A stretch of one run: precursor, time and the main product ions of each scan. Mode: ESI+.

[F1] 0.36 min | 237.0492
# m/z	relative abundance
58.0624	13
69.0326	8
104.9959	20
115.0201	5
115.9527	4
126.9449	7
133.9655	14
144.1411	6
151.0347	3
161.9868	9
162.0148	4
163.0164	59
179.1285	5
192.0621	6
205.0174	4
206.9175	9
207.0211	3
209.0150	9
237.0502	100

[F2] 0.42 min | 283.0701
# m/z	relative abundance
212.0312	3
219.0704	27
220.0732	12
220.1972	2
239.0691	2
243.0172	5
265.0936	3
267.0873	46
268.0862	3
283.0702	100

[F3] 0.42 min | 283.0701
# m/z	relative abundance
68.9949	8
99.0514	9
135.0271	5
144.0947	7
152.0505	5
174.8787	5
180.9191	5
186.0499	6
194.1153	4
211.0605	5
212.1124	9
215.0432	10
215.7471	6
217.0247	5
219.0440	29
219.0730	31
220.0763	8
223.1110	4
229.0218	5
239.0379	9
239.0625	6
240.0804	6
240.1237	5
241.0275	15
253.0726	4
254.8388	7
256.0976	7
257.1429	4
267.0856	100
268.0846	25

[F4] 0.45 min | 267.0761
# m/z	relative abundance
166.9490	26
176.0510	45
181.0493	73
203.0808	100
203.8036	30
212.1378	18
225.0226	90
265.0909	62

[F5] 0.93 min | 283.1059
# m/z	relative abundance
87.0429	2
130.0627	3
133.0821	2
219.1096	18
220.1104	2
228.0314	1
283.1079	100

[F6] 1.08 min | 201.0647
# m/z	relative abundance
58.0167	8
77.0290	5
90.0336	20
91.0027	17
103.0407	4
114.0772	6
116.0319	6
118.0520	9
119.0423	8
121.0265	7
127.0305	6
128.0379	6
131.0512	7
132.0264	21
134.0823	5
143.0188	4
144.0219	9
145.0603	94
146.0432	34
155.0472	10
156.0312	24
159.0432	12
160.0214	28
162.0397	10
171.0361	9
173.0261	19
173.0552	100
173.9833	6
174.0393	26
174.0593	14

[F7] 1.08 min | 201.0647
# m/z	relative abundance
50.0019	12
51.0117	20
52.9897	24
54.0218	12
58.0182	100
63.0104	31
65.0248	47
66.0207	26
76.0168	7
77.0249	67
78.0193	13
78.0369	12
82.0167	14
86.0020	20
89.0227	17
89.0325	9
90.0289	30
91.0042	67
91.0414	50
92.0400	9
101.0232	42
102.0325	26
103.0252	26
105.0421	31
106.0131	15
116.0356	5
117.0146	25
117.0442	26
118.0523	21
128.0419	21
132.0283	8
147.0499	12
186.0303	19
190.0497	6

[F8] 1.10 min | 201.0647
# m/z	relative abundance
84.0655	42
121.0514	10
128.0930	52
157.0538	20
160.0269	39
172.0250	5
173.0545	100
174.0380	28
187.0284	9

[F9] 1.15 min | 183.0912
# m/z	relative abundance
55.0479	19
57.0278	6
70.0585	67
71.0767	24
74.0581	9
82.0174	16
83.0388	22
85.0320	15
95.0055	34
99.0824	31
101.0596	9
110.0285	7
110.0552	10
115.0479	100
116.0462	14
123.0774	10
130.0579	11
138.1190	8
142.0592	10
153.0057	10
155.1042	15
156.0677	6
157.0238	4
168.0588	16
181.0667	36

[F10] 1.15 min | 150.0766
# m/z	relative abundance
55.0119	33
55.0451	36
69.0635	35
70.0611	61
77.0332	43
78.0369	12
79.0110	51
81.0275	61
82.0331	100
91.0462	25
93.0459	21
95.0264	41
96.0493	70
96.0694	8
98.0375	4
108.0317	12
108.0692	17
110.0245	26
118.0546	65
123.0574	85
124.0696	18
125.0507	12
133.0458	8
134.0369	14
134.8837	35
137.0454	11
138.0659	15

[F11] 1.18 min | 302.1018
# m/z	relative abundance
85.0219	21
85.0652	5
89.0566	11
166.0830	6
168.0679	11
217.0366	7
230.0966	7
245.1158	13
245.9663	7
258.9931	10
262.0800	8
267.8746	7
274.0454	12
274.1188	3
276.1031	4
288.1427	6
302.1006	100

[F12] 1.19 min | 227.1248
# m/z	relative abundance
56.9621	9
75.0414	19
86.0580	100
86.0918	22
87.0589	11
94.0623	15
95.0454	9
114.0496	10
114.0908	23
126.0822	7
130.0621	23
135.0752	7
139.0788	10
153.0863	24
153.1371	19
158.0680	11
159.0530	14
170.0681	13
173.0709	6
174.0787	25
186.0612	19
199.1393	9
201.0726	7
202.0807	27
207.9700	27

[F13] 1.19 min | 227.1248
# m/z	relative abundance
56.0471	77
58.0609	39
68.0482	15
69.0609	46
70.0625	100
72.0408	31
79.0540	35
80.0465	31
81.0422	8
86.0583	95
114.0895	21
116.0442	5
117.0406	24
120.0450	25
126.9638	14
129.0451	22
130.0604	19
135.9967	18
145.0522	49
147.0515	12
151.0471	18
152.0404	41
152.0566	27
157.0822	11
170.0636	21
184.0854	12
186.0609	39
187.0435	37
202.0642	9

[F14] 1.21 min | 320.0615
# m/z	relative abundance
55.0164	100
122.9909	53
179.0993	27
191.0237	22
193.1301	20
200.0730	48
207.9946	65
214.1245	56
225.9972	8
227.0258	50
227.7526	21
233.1004	28
235.1213	58
236.1357	39
264.0992	51
279.1272	56
280.1209	17
281.1216	32
281.9848	90
291.1309	23
304.1512	58

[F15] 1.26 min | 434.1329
# m/z	relative abundance
256.0295	2
306.0477	3
323.1461	8
353.1619	6
353.1835	1
363.1602	2
372.1437	3
417.1734	1
434.1376	100

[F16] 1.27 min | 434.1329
# m/z	relative abundance
138.0554	11
211.9878	7
233.0863	9
272.0426	5
283.1029	6
318.2055	7
335.0306	7
351.0726	2
360.0567	6
364.1097	4
376.1634	4
394.8935	7
416.1238	13
417.1273	5
418.1840	6
434.1353	100

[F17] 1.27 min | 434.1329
# m/z	relative abundance
58.0400	21
79.0600	43
80.0495	82
99.0459	100
106.0666	80
146.0612	89
150.9882	18
154.0328	7
203.0819	34
211.0479	37
230.0520	47
230.0858	24
232.0186	37
271.0283	23
288.7798	6
300.0641	45
301.1009	15
366.0852	17

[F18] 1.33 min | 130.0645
# m/z	relative abundance
57.0351	1
60.0776	1
73.0269	3
77.0356	4
86.0971	4
100.9558	3
103.0572	1
104.0636	2
105.0678	2
114.8887	2
130.0629	100

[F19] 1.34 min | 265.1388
# m/z	relative abundance
57.0303	16
124.0599	15
133.0282	3
168.0605	12
175.1133	18
181.1280	15
183.1117	4
195.0192	9
195.0989	14
237.0570	29
237.1196	5
250.0866	6
251.1269	12
265.1383	100

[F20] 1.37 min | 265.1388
# m/z	relative abundance
138.0551	4
167.0563	3
168.0339	9
194.1498	4
197.0068	5
219.1420	6
220.1449	2
223.0795	7
250.1082	2
265.1385	100

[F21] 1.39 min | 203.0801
# m/z	relative abundance
88.0845	8
121.0544	17
121.0924	6
132.0600	5
134.0545	17
146.0573	5
157.0311	8
162.0480	11
163.0476	16
174.0437	4
175.0550	4
175.0777	100
176.0401	5
176.0814	20
177.0646	6
187.0574	7

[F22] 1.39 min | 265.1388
# m/z	relative abundance
125.0130	100
159.0903	48
193.0739	61
206.1097	48
223.0804	58
230.0599	9
231.2684	37
241.0945	96
249.1398	75
250.1683	53

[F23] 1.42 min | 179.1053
# m/z	relative abundance
84.0762	39
104.9633	24
107.0826	44
109.0945	10
112.0709	40
113.1365	4
122.0940	19
123.0400	50
133.0939	100
136.0743	34
137.0927	98
139.0842	36
144.0862	51
151.1037	10
153.0204	9
153.0884	5
154.1161	14
155.0462	10
161.0583	10
161.0912	45

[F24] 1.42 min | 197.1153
# m/z	relative abundance
58.0258	23
70.0619	37
91.0498	44
128.0538	34
131.0520	24
132.0832	61
133.0937	20
135.1107	50
140.9040	19
141.0781	13
144.0366	22
150.0656	8
151.1095	62
154.1512	29
154.9550	17
155.0627	23
155.9106	9
156.9981	34
171.0548	10
171.0787	33
173.0662	83
173.0916	47
174.0537	47
179.0975	34
180.0239	24
181.0824	19
197.1130	100

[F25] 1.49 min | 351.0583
# m/z	relative abundance
147.0861	4
175.1180	4
229.1082	5
254.0390	4
296.0515	7
323.0638	100
324.0757	11
351.0590	86

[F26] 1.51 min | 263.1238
# m/z	relative abundance
138.9754	59
153.0560	60
161.0874	100
193.0747	33
208.1255	88
220.1220	89
236.1108	45

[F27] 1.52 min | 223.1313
# m/z	relative abundance
58.0563	10
81.0233	17
81.0609	15
83.0410	100
93.0571	22
97.0192	32
97.0515	17
100.0399	13
105.0582	25
107.0409	28
109.0911	10
111.0335	19
121.0897	17
123.0682	24
123.1055	46
124.1092	13
135.1078	24
145.0510	12
145.0884	69
149.0460	10
153.0487	13
154.0847	11
157.0851	18
159.0648	10
159.1107	14
161.1252	13
163.0992	100
164.1030	40
167.0566	20
177.1145	21
181.1128	70
187.0999	28
195.1285	11
198.0649	38
205.1101	31
206.1146	19

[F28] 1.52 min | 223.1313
# m/z	relative abundance
53.0300	11
55.0096	49
55.0465	45
56.0408	13
56.0491	29
65.0302	29
67.0431	70
77.0283	100
79.0452	57
80.0541	10
83.0430	33
91.0445	41
92.0598	15
93.0585	36
95.0798	7
103.0462	18
105.0564	9
107.0395	11
107.0781	17
108.0438	13
109.0494	35
110.0514	27
110.0862	15
111.0302	21
115.0431	37
117.0625	8
120.0669	13
121.0523	12
123.0697	10
138.0440	14
142.0494	15
150.0767	7
151.0611	13
180.0688	15
193.0830	9
194.0672	10

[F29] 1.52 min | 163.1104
# m/z	relative abundance
51.0136	34
53.0255	14
55.0093	33
61.0745	42
67.0438	72
69.9760	7
77.0301	100
78.0313	5
79.0433	43
91.0418	31
92.0365	10
92.0503	16
96.9981	6
103.0424	18
115.0415	72
116.0361	10

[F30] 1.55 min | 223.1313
# m/z	relative abundance
53.0272	11
55.0061	28
55.0426	76
57.0205	10
72.9773	14
79.0421	34
81.0564	87
83.0364	100
83.0707	18
85.0520	26
91.0429	14
92.0412	27
93.0612	22
99.0279	23
101.0060	19
105.0569	16
106.9432	10
107.0345	15
109.0534	39
109.0865	19
111.0658	38
117.0547	12
121.0502	27
123.0666	21
133.0506	9
134.0908	7
135.0697	13
135.0986	9
139.0598	41
151.0622	20
151.0995	13
158.0869	19
163.0585	18
178.1042	14
183.0496	12
198.0799	9

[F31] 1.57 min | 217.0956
# m/z	relative abundance
74.9949	30
94.0694	19
120.0726	23
132.0378	62
149.0880	21
171.1081	12
172.0513	23
172.0911	57
173.1268	15
177.1168	29
188.0771	28
189.0970	100
200.0289	63
200.1045	5
201.0496	13
201.0896	34
201.1182	24
202.1198	15

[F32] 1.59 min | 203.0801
# m/z	relative abundance
56.0531	16
57.0273	9
80.0433	17
83.0444	9
87.0023	10
95.0479	12
102.0859	69
105.0186	10
107.0662	18
108.0776	26
114.9530	20
118.0729	10
121.0327	17
123.0426	19
124.0837	11
127.0361	13
128.0593	17
129.0617	17
130.0780	13
134.0642	11
137.9956	16
142.0712	25
145.0950	25
146.0550	15
147.0905	21
147.1090	15
151.1058	31
162.0551	11
173.0995	17
175.0795	100
175.1019	39
176.0779	18
176.0999	24
178.0750	19
187.1013	11
190.0639	41

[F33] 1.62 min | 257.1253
# m/z	relative abundance
84.0434	18
86.0553	16
96.0790	22
105.0689	100
119.0819	9
136.8774	9
140.0437	32
140.0659	97
145.1333	23
154.0779	32
157.0360	47
161.0959	8
170.0590	4
172.9503	9
183.1167	5
185.9820	15
187.1108	25
189.0597	17
189.0882	13
201.0510	45
203.0791	4
215.1179	5
216.0877	18
219.0835	33
231.1451	6
239.1593	13
241.0759	40

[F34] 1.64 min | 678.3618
# m/z	relative abundance
306.1803	1
341.8931	1
362.1049	1
386.1554	1
411.1762	1
433.1859	1
563.3293	1
567.3160	1
607.3386	1
662.3549	1
663.3790	1
663.7088	1
675.0518	1
678.3657	100

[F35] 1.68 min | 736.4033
# m/z	relative abundance
101.0562	1
216.0001	1
248.1787	2
328.8990	1
366.2003	1
379.0343	1
402.1124	1
420.1945	1
422.2019	1
435.2515	1
462.2198	1
467.2438	1
468.2384	1
507.2379	1
534.2842	1
553.2531	1
560.2554	1
578.3011	1
579.0643	1
579.2747	1
580.2684	1
592.2820	1
594.3496	1
623.2979	1
652.3685	1
655.1151	1
706.4029	5
710.4257	1
719.4020	1
720.1749	1
736.4095	100

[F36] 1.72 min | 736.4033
# m/z	relative abundance
173.1317	2
196.1240	2
197.0154	1
199.1286	1
309.1269	2
381.2079	1
397.4910	1
407.2106	2
453.1897	1
462.1598	1
473.2266	1
481.2269	1
518.2372	1
578.2740	2
587.3721	1
621.3615	2
646.6368	1
648.3811	2
652.4069	2
656.3441	1
678.3802	1
696.2495	2
703.6294	1
706.3924	9
707.4034	2
720.4087	2
732.0416	1
736.4140	100

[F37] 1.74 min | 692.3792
# m/z	relative abundance
75.8779	1
86.1008	1
200.9813	1
289.1317	1
335.1947	1
366.1920	1
381.2095	1
390.2542	1
445.2367	1
528.3010	2
559.3151	1
576.3218	1
621.3372	1
648.3872	1
649.3395	1
692.3854	100

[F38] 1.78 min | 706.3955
# m/z	relative abundance
396.1682	1
445.2606	1
678.3571	1
688.3904	1
706.3976	100

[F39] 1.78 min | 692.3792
# m/z	relative abundance
304.1365	1
319.1482	1
381.1247	1
446.2634	1
479.7977	1
603.3240	2
621.3383	1
648.3052	1
676.4249	1
692.3818	100

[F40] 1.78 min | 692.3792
# m/z	relative abundance
86.0921	6
145.0927	1
330.2017	2
345.1765	2
422.7809	1
484.1171	2
493.2874	3
534.3289	2
551.4763	3
577.3370	2
615.2819	2
648.3782	1
674.3792	1
676.3895	3
678.4078	1
679.3599	1
688.2177	1
692.3824	100

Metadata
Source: Antarctic bacteria
Instrument: Agilent QTOF
Medium: CGA
Treatment: sodium nitroprusside (SNP)
Study: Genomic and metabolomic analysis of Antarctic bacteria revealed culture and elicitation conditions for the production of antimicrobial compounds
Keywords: Metabolome, Antarctic, Bacteria
